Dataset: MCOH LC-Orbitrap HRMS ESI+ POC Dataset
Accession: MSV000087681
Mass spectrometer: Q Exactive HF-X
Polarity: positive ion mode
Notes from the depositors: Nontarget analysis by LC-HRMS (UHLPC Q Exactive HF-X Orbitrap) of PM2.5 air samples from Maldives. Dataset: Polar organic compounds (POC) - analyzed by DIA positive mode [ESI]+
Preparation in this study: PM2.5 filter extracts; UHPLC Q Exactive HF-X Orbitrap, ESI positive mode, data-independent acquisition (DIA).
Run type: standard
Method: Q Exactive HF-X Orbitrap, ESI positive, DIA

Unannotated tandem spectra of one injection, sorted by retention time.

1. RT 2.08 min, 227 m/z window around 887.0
[73.0470, 29]
[80.9553, 32]
[91.0627, 64]
[112.8958, 26]
[114.8933, 16]
[149.0452, 14]
[156.9544, 69]
[167.0553, 26]
[172.9284, 19]
[188.9019, 33]
[225.0430, 23]
[237.0799, 15]
[239.0949, 27]
[285.0100, 28]
[299.0618, 35]
[371.1019, 16]
[379.1213, 19]
[541.1741, 100]
[542.1786, 26]
[832.2422, 21]
[833.2400, 17]
[834.2337, 14]

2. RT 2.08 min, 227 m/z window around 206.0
[53.0389, 6]
[55.0546, 10]
[56.0498, 6]
[56.9651, 6]
[57.0450, 24]
[58.0654, 6]
[59.0607, 9]
[62.9293, 12]
[64.9274, 6]
[65.0388, 6]
[69.0085, 31]
[76.0417, 9]
[86.0417, 100]
[95.0535, 7]
[98.9788, 13]
[100.1155, 10]
[112.0394, 17]
[116.9859, 7]
[118.0612, 15]
[119.0191, 6]
[149.9720, 6]
[163.0182, 7]

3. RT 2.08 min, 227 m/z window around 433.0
[55.0182, 12]
[55.0546, 16]
[57.0702, 18]
[59.0607, 31]
[62.9293, 10]
[64.9274, 5]
[69.0085, 7]
[71.0857, 6]
[74.0965, 10]
[85.0353, 7]
[86.0418, 42]
[91.0595, 9]
[91.0627, 6]
[98.9876, 34]
[100.1155, 7]
[112.0394, 8]
[116.0530, 8]
[118.0612, 100]
[143.0163, 20]
[172.1156, 25]
[210.1491, 12]
[215.0973, 11]

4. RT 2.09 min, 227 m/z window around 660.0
[57.0703, 16]
[59.0607, 23]
[73.0469, 34]
[80.9552, 26]
[86.0418, 47]
[91.0595, 33]
[91.0627, 81]
[100.1155, 37]
[118.0612, 100]
[156.9544, 25]
[167.0557, 27]
[182.1541, 24]
[223.0646, 19]
[225.0429, 24]
[237.0792, 37]
[299.0619, 27]
[355.0695, 17]
[371.1006, 25]
[541.1741, 24]
[542.1775, 42]
[557.1474, 43]
[599.4026, 18]

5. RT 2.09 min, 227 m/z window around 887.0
[73.0469, 32]
[80.9553, 25]
[82.9525, 12]
[91.0626, 54]
[96.9252, 15]
[112.8958, 22]
[156.9545, 53]
[167.0555, 29]
[172.9285, 14]
[188.9023, 29]
[209.0650, 10]
[225.0430, 23]
[237.0795, 14]
[239.0954, 17]
[285.0098, 19]
[299.0626, 30]
[371.1021, 21]
[541.1742, 100]
[542.1771, 23]
[832.2405, 18]
[833.2421, 11]
[834.2423, 10]

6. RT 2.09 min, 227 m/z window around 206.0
[55.0546, 11]
[56.0498, 7]
[56.9651, 7]
[57.0450, 21]
[58.0654, 6]
[59.0607, 9]
[62.9293, 12]
[65.0388, 7]
[69.0085, 29]
[70.0652, 6]
[76.0417, 9]
[79.0590, 6]
[86.0417, 100]
[95.0535, 9]
[98.9788, 13]
[100.1156, 10]
[112.0394, 21]
[116.9860, 8]
[118.0612, 13]
[119.0190, 6]
[149.9720, 6]
[163.0182, 7]

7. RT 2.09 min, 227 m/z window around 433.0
[55.0182, 11]
[55.0546, 14]
[57.0702, 16]
[59.0607, 30]
[62.9293, 11]
[67.0544, 5]
[69.0085, 6]
[74.0965, 10]
[85.0352, 6]
[86.0418, 41]
[91.0594, 9]
[91.0626, 6]
[98.9876, 34]
[100.1156, 7]
[112.0394, 8]
[116.0531, 7]
[118.0612, 100]
[143.0163, 19]
[149.0235, 5]
[172.1156, 24]
[210.1491, 11]
[215.0973, 13]

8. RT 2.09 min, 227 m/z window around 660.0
[59.0607, 25]
[73.0469, 38]
[80.9553, 34]
[85.0352, 19]
[86.0418, 55]
[91.0595, 46]
[91.0627, 73]
[97.0318, 18]
[100.1156, 36]
[118.0612, 100]
[156.9545, 34]
[167.0558, 37]
[182.1539, 26]
[225.0432, 30]
[237.0796, 35]
[285.0095, 22]
[299.0619, 28]
[355.0697, 20]
[371.1012, 34]
[542.1763, 42]
[557.1473, 46]
[599.4024, 21]

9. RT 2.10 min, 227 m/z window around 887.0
[73.0468, 36]
[80.9552, 40]
[91.0626, 59]
[96.9251, 19]
[112.8958, 25]
[156.9543, 77]
[167.0554, 41]
[172.9283, 17]
[188.9022, 41]
[225.0427, 29]
[237.0795, 23]
[239.0950, 26]
[285.0099, 29]
[299.0620, 36]
[300.0612, 15]
[355.0695, 17]
[371.1009, 24]
[379.1216, 16]
[541.1739, 100]
[542.1772, 24]
[832.2357, 30]
[833.2385, 23]

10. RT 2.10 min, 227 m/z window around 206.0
[51.0233, 6]
[55.0546, 12]
[56.0498, 8]
[56.9651, 8]
[57.0450, 22]
[59.0607, 9]
[62.9293, 13]
[65.0388, 6]
[69.0085, 29]
[70.0652, 8]
[76.0417, 10]
[79.0591, 6]
[86.0417, 100]
[95.0535, 9]
[98.9788, 14]
[100.1155, 11]
[112.0394, 24]
[116.9860, 9]
[118.0611, 14]
[119.0190, 6]
[149.9721, 7]
[163.0182, 7]

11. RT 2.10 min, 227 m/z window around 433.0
[55.0182, 13]
[55.0546, 17]
[57.0702, 18]
[59.0607, 31]
[62.9293, 10]
[67.0544, 6]
[69.0085, 6]
[74.0965, 10]
[85.0353, 6]
[86.0418, 42]
[91.0595, 10]
[91.0627, 6]
[95.0535, 6]
[98.9877, 36]
[100.1156, 7]
[112.0394, 11]
[116.0531, 8]
[118.0612, 100]
[143.0163, 16]
[172.1156, 22]
[210.1491, 12]
[215.0973, 12]

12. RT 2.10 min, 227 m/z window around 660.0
[59.0607, 26]
[73.0469, 33]
[80.9553, 23]
[85.0352, 16]
[86.0418, 44]
[91.0595, 39]
[91.0626, 81]
[100.1156, 35]
[118.0612, 100]
[156.9545, 27]
[167.0557, 24]
[182.1540, 24]
[223.0640, 13]
[225.0433, 26]
[237.0794, 36]
[299.0614, 25]
[355.0706, 17]
[371.1004, 25]
[541.1748, 17]
[542.1774, 26]
[557.1467, 28]
[599.4041, 21]
